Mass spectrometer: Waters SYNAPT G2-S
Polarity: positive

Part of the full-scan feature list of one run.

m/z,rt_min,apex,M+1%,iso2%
164.143,12.01,3.7e2,-,-
235.130,12.01,3.7e2,-,-
226.160,12.01,2.9e2,-,-
289.125,12.01,2.7e2,-,-
308.205,12.01,2.4e2,-,-
436.855,12.01,2.3e2,-,-
342.867,12.01,2.2e2,-,-
191.117,12.01,2.2e2,-,-
289.175,12.01,2.2e2,-,-
199.095,12.01,2.1e2,-,-
443.332,12.01,2.0e2,-,-
204.121,12.01,1.8e2,-,-
210.084,12.01,1.7e2,-,-
173.107,12.01,1.5e2,-,-
125.082,12.07,2.3e3,-,-
201.073,12.07,1.4e3,-,-
233.078,12.07,6.1e2,-,-
232.896,12.07,5.8e2,-,-
285.131,12.07,5.2e2,-,-
164.118,12.07,5.1e2,-,-
177.112,12.07,5.0e2,-,-
259.116,12.07,4.8e2,-,-
291.156,12.07,4.1e2,-,-
193.132,12.07,3.5e2,-,-
207.097,12.07,2.9e2,-,-
326.378,12.07,2.7e2,-,-
265.141,12.07,2.6e2,-,-
447.904,12.07,2.5e2,-,-
219.112,12.07,2.4e2,-,-
337.235,12.07,2.3e2,-,-
327.250,12.07,2.3e2,-,-
175.084,12.07,2.1e2,-,-
202.134,12.07,1.9e2,-,-
234.981,12.07,1.9e2,-,-
231.146,12.07,1.9e2,-,-
354.284,12.13,5.8e2,-,-
163.123,12.13,2.9e2,-,-
175.097,12.13,2.8e2,-,-
273.130,12.13,2.4e2,-,-
703.545,12.13,2.1e2,-,-
188.119,12.13,2.0e2,-,-
153.064,12.13,1.9e2,-,-
190.097,12.21,2.1e2,-,-
359.203,12.21,1.9e2,-,-
166.134,12.21,1.9e2,-,-
267.120,12.21,1.3e2,-,-
107.967,12.26,9.2e2,-,-
130.065,12.26,6.0e2,-,-
216.130,12.26,5.8e2,-,-
151.097,12.26,3.0e2,-,-
191.129,12.26,3.0e2,-,-
161.108,12.26,2.8e2,-,-
289.124,12.26,1.2e2,-,-
317.120,12.34,6.2e2,-,-
179.119,12.34,2.7e2,-,-
184.112,12.34,2.6e2,-,-
221.115,12.34,2.3e2,-,-
172.152,12.40,1.9e2,-,-
290.072,12.40,1.7e2,-,-
498.900,12.40,1.4e2,-,-
375.217,12.48,4.0e2,-,-
313.162,12.48,3.4e2,-,-
134.071,12.48,2.7e2,-,-
165.047,12.48,2.2e2,-,-
162.128,12.48,1.9e2,-,-
467.203,12.53,1.2e3,-,-
167.092,12.53,2.2e2,-,-
399.308,12.53,2.1e2,-,-
369.299,12.53,2.0e2,-,-
190.109,12.53,2.0e2,-,-
369.888,12.53,1.7e2,-,-
696.001,12.53,1.5e2,-,-
188.128,12.53,1.4e2,-,-
245.114,12.53,1.4e2,-,-
110.061,12.53,1.3e2,-,-
174.128,12.59,1.0e3,-,-
175.133,12.59,4.6e2,-,-
181.095,12.59,3.1e2,-,-
152.105,12.59,2.2e2,-,-
327.251,12.59,2.2e2,-,-
229.157,12.59,1.6e2,-,-
205.067,12.59,1.6e2,-,-
135.092,12.67,2.4e2,-,-
259.093,12.67,1.8e2,-,-
155.154,12.67,1.7e2,-,-
207.125,12.67,1.6e2,-,-
208.146,12.67,1.5e2,-,-
180.080,12.67,1.2e2,-,-
684.202,12.72,2.4e3,69,58
705.130,12.72,8.2e2,54,-
149.082,12.72,4.0e2,-,-
157.086,12.72,2.8e2,-,-
161.019,12.72,2.2e2,-,-
228.269,12.72,2.0e2,-,-
126.078,12.72,2.0e2,-,-
246.103,12.72,1.9e2,-,-
287.087,12.72,1.4e2,-,-
227.126,12.80,5.5e2,-,-
373.220,12.80,3.8e2,-,-
375.214,12.80,3.8e2,-,-
